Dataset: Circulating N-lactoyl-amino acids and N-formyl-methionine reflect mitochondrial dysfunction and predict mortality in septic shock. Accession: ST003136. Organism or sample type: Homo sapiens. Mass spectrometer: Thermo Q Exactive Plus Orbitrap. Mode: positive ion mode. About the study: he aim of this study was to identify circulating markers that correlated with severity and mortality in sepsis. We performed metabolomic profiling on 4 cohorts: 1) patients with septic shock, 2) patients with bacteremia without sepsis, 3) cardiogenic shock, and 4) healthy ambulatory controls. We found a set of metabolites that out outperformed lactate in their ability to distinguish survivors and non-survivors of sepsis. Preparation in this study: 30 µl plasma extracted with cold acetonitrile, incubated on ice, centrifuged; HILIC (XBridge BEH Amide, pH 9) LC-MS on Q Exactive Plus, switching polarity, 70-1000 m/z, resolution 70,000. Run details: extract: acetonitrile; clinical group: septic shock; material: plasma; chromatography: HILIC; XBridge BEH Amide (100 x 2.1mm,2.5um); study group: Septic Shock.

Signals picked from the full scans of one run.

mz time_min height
162.076 6.33 1.8e5
78.765 6.33 1.8e5
217.082 6.33 1.7e5
396.987 6.33 1.7e5
217.155 6.33 1.6e5
133.061 6.33 1.6e5
367.991 6.33 1.5e5
161.129 6.33 1.4e5
288.087 6.33 1.2e5
229.050 6.33 1.2e5
261.077 6.33 1.2e5
231.066 6.33 1.1e5
289.072 6.33 1.0e5
309.130 6.33 1.0e5
259.061 6.33 9.2e4
156.068 6.33 8.8e4
199.181 6.33 6.6e4
124.024 6.33 5.8e4
202.069 6.33 5.7e4
287.092 6.33 4.7e4
318.129 6.35 3.7e5
285.069 6.35 2.3e5
187.071 6.35 2.2e5
185.032 6.35 2.2e5
95.060 6.35 1.8e5
263.056 6.35 1.8e5
271.090 6.35 1.7e5
227.064 6.35 1.6e5
324.150 6.35 1.5e5
120.066 6.35 1.4e5
263.087 6.35 1.4e5
209.073 6.35 1.1e5
214.032 6.35 1.1e5
330.098 6.35 9.7e4
247.004 6.35 9.3e4
87.055 6.35 6.1e4
346.132 6.35 5.9e4
376.142 6.37 8.9e5
381.079 6.37 7.2e5
379.150 6.37 1.4e5
264.090 6.37 7.2e4
171.096 6.39 3.8e5
229.155 6.39 7.9e4
532.215 6.39 7.2e4
274.910 6.41 7.3e5
156.071 6.41 2.3e5
156.082 6.41 1.8e5
263.124 6.41 1.4e5
380.874 6.41 1.2e5
446.846 6.41 1.1e5
256.300 6.41 8.2e4
112.087 6.41 7.5e4
486.865 6.41 7.4e4
464.883 6.41 6.9e4
156.087 6.41 6.0e4
570.847 6.41 5.4e4
462.878 6.41 4.7e4
486.839 6.41 4.6e4
257.074 6.43 5.4e5
340.882 6.43 2.7e5
279.056 6.43 2.4e5
359.124 6.43 2.3e5
129.139 6.43 2.3e5
145.134 6.43 1.7e5
257.062 6.43 1.5e5
301.038 6.43 1.3e5
81.045 6.43 1.0e5
349.172 6.43 4.8e4
235.921 6.43 4.7e4
552.810 6.43 4.7e4
171.169 6.45 6.9e5
162.112 6.45 4.6e5
124.087 6.45 3.0e5
111.055 6.45 2.2e5
371.187 6.45 2.0e5
392.116 6.45 1.9e5
191.066 6.45 1.3e5
399.128 6.45 1.2e5
430.161 6.45 1.2e5
72.081 6.45 8.7e4
82.052 6.45 8.5e4
279.044 6.45 8.3e4
288.004 6.45 8.2e4
395.117 6.45 7.7e4
98.071 6.45 7.6e4
424.864 6.45 7.1e4
323.020 6.45 6.6e4
375.098 6.45 6.0e4
501.199 6.45 5.9e4
325.113 6.45 5.4e4
329.031 6.45 4.6e4
245.113 6.45 4.5e4
654.829 6.45 4.3e4
360.150 6.47 4.8e5
188.176 6.47 4.2e5
194.033 6.47 3.8e5
337.153 6.47 1.7e5
108.056 6.47 1.7e5
97.040 6.47 9.5e4
135.096 6.47 8.1e4
184.920 6.47 6.1e4
242.114 6.47 5.8e4
89.042 6.47 5.7e4
204.123 6.47 5.2e4
457.161 6.47 5.2e4
290.884 6.47 4.9e4
111.092 6.47 4.6e4
145.097 6.49 2.0e5
368.002 6.49 1.3e5
99.067 6.49 6.6e4
346.020 6.51 5.8e5
204.913 6.51 3.9e5
246.924 6.51 2.8e5
365.203 6.51 2.7e5
270.885 6.51 2.1e5
286.916 6.51 1.6e5
100.112 6.51 1.6e5
409.164 6.51 1.5e5
310.877 6.51 1.3e5
371.223 6.51 1.2e5
246.080 6.51 1.1e5
122.071 6.51 4.5e4
129.066 6.53 8.2e5
298.053 6.53 3.9e5
88.076 6.53 3.8e5
298.101 6.53 1.9e5
125.071 6.53 1.7e5
213.087 6.53 1.2e5
320.035 6.53 9.7e4
166.916 6.53 7.2e4
314.096 6.53 6.3e4
112.051 6.53 6.1e4
194.102 6.53 5.5e4
115.095 6.53 4.8e4
96.044 6.53 4.3e4
191.103 6.55 1.1e6
132.066 6.55 1.0e6
84.044 6.55 9.2e5
382.837 6.55 8.1e5
137.983 6.55 6.2e5
102.055 6.55 4.8e5
183.965 6.55 4.8e5
284.870 6.55 4.7e5
435.017 6.55 4.5e5
247.093 6.55 3.8e5
413.035 6.55 3.7e5
364.171 6.55 3.5e5
241.070 6.55 3.4e5
257.933 6.55 3.2e5
240.906 6.55 3.2e5
502.786 6.55 3.2e5
238.092 6.55 3.1e5
286.104 6.55 3.0e5
133.028 6.55 2.8e5
264.884 6.55 2.6e5
456.998 6.55 2.5e5
404.819 6.55 2.5e5
205.082 6.55 2.4e5
114.055 6.55 2.1e5
144.982 6.55 2.0e5
274.092 6.55 2.0e5
292.103 6.55 1.9e5
278.862 6.55 1.9e5
144.934 6.55 1.8e5
236.090 6.55 1.8e5
217.082 6.55 1.7e5
330.599 6.55 1.7e5
158.913 6.55 1.6e5
171.076 6.55 1.4e5
136.022 6.55 1.4e5
192.050 6.55 1.4e5
309.129 6.55 1.2e5
454.155 6.55 1.2e5
398.811 6.55 1.1e5
656.201 6.55 1.0e5
375.187 6.55 9.9e4
554.966 6.55 8.6e4
300.844 6.55 6.1e4
250.988 6.55 5.7e4
90.091 6.55 5.6e4
214.090 6.55 5.2e4
168.096 6.55 5.1e4
101.035 6.55 5.1e4
144.102 6.55 4.9e4
327.008 6.55 4.9e4
146.081 6.55 4.5e4
219.098 6.55 4.3e4
146.027 6.55 4.2e4
143.118 6.57 1.0e6
205.118 6.57 9.2e5
157.061 6.57 4.2e5
75.055 6.57 3.7e5
317.056 6.57 2.9e5
131.053 6.57 2.2e5
231.098 6.57 1.5e5
285.120 6.57 1.4e5
106.050 6.57 1.4e5
180.894 6.57 1.4e5
192.032 6.57 1.4e5
337.142 6.57 1.3e5
